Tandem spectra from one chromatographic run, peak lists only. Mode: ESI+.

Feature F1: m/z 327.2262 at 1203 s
309.2021 (1.00)
271.1364 (0.62)
250.9597 (0.36)
299.2722 (0.19)
281.1882 (0.18)
285.1491 (0.18)
291.2568 (0.10)
253.2155 (0.09)
135.0110 (0.08)
257.1618 (0.07)
175.0786 (0.06)
239.2048 (0.06)
295.1978 (0.06)
308.3265 (0.06)

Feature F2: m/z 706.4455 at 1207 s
184.0145 (1.00)
577.2634 (0.73)
689.4573 (0.29)
688.4520 (0.28)
521.1781 (0.20)
633.2966 (0.17)
671.4072 (0.12)
559.2850 (0.10)
185.0010 (0.06)
615.3511 (0.05)
670.5248 (0.05)
565.4048 (0.05)
676.4984 (0.05)
650.3905 (0.03)

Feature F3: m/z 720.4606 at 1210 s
184.0235 (1.00)
702.4454 (0.62)
684.4243 (0.48)
703.4052 (0.27)
535.4363 (0.25)
579.5023 (0.24)
655.5283 (0.24)
637.5123 (0.21)
685.4412 (0.15)
660.4821 (0.12)
622.1241 (0.08)
676.1038 (0.08)
674.2899 (0.07)
617.3777 (0.07)

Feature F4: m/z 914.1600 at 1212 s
540.1619 (1.00)
538.1061 (0.76)
539.2119 (0.23)
340.0201 (0.15)
897.2516 (0.13)
896.5798 (0.13)
558.2474 (0.13)
541.0599 (0.08)
653.6085 (0.08)
654.7308 (0.07)
342.0338 (0.07)
283.0869 (0.06)
829.8857 (0.06)
867.5918 (0.05)

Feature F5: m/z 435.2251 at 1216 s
379.1529 (1.00)
361.1509 (0.25)
323.0868 (0.18)
417.2067 (0.14)
305.0570 (0.04)

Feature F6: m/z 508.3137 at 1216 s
104.1062 (1.00)
508.3098 (0.54)
367.2813 (0.35)
184.0719 (0.19)
259.1668 (0.06)
260.1696 (0.05)
447.2224 (0.05)
153.0893 (0.04)
167.9776 (0.03)
272.0461 (0.02)
154.0925 (0.02)

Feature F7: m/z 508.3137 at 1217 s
367.2796 (1.00)
452.2333 (0.39)
491.3017 (0.31)
490.3649 (0.24)
436.3544 (0.11)
447.2694 (0.11)
421.2959 (0.10)
451.2276 (0.09)
489.3959 (0.06)
233.1957 (0.06)
234.1666 (0.05)
472.3163 (0.05)
453.1112 (0.05)
473.2714 (0.05)

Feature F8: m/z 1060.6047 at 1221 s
819.4517 (1.00)
833.4747 (0.84)
1043.6539 (0.27)
535.3277 (0.24)
549.4302 (0.21)
265.2320 (0.08)
777.5592 (0.07)
1042.5839 (0.05)
997.7317 (0.04)
251.1629 (0.04)
793.5042 (0.03)
609.3770 (0.03)
1025.6459 (0.03)
834.9579 (0.03)

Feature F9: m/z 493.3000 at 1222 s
437.2450 (1.00)
436.2356 (0.29)
476.3143 (0.07)
475.3373 (0.06)
381.1611 (0.05)
324.1888 (0.05)
325.1851 (0.04)
419.2057 (0.04)
184.0262 (0.03)
380.1683 (0.03)
423.3298 (0.02)
435.2602 (0.02)

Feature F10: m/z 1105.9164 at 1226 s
1087.7849 (1.00)
1049.6571 (0.46)
845.1380 (0.40)
1042.6842 (0.39)
1014.7266 (0.38)
992.4697 (0.37)
1088.7007 (0.31)
1020.0922 (0.31)
874.5685 (0.28)
972.6356 (0.26)
801.3927 (0.26)
1082.7798 (0.25)
985.5010 (0.25)
605.5867 (0.23)

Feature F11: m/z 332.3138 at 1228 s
332.3102 (1.00)
284.2927 (0.46)
122.0803 (0.28)
240.2669 (0.16)
91.0537 (0.10)
314.3032 (0.05)
118.0855 (0.05)
270.2767 (0.02)
104.0700 (0.01)

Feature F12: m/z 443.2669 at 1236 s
443.2671 (1.00)
387.1859 (0.63)
425.2783 (0.17)
388.1782 (0.10)
288.2608 (0.09)
386.2437 (0.03)
289.3203 (0.03)
426.2902 (0.03)
369.2653 (0.03)
270.3296 (0.02)
415.2586 (0.02)
424.3057 (0.02)
397.2462 (0.02)
373.1922 (0.02)

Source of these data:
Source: Homo sapiens
MS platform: LTQ Orbitrap Velos
Preparation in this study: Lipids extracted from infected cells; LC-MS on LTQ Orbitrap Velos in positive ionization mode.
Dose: MOI 5
Strain: 2B4
Time: 36 h post-infection
Treatment: icSARS-CoV delta ORF6 mutant infection
Material: cells
Method: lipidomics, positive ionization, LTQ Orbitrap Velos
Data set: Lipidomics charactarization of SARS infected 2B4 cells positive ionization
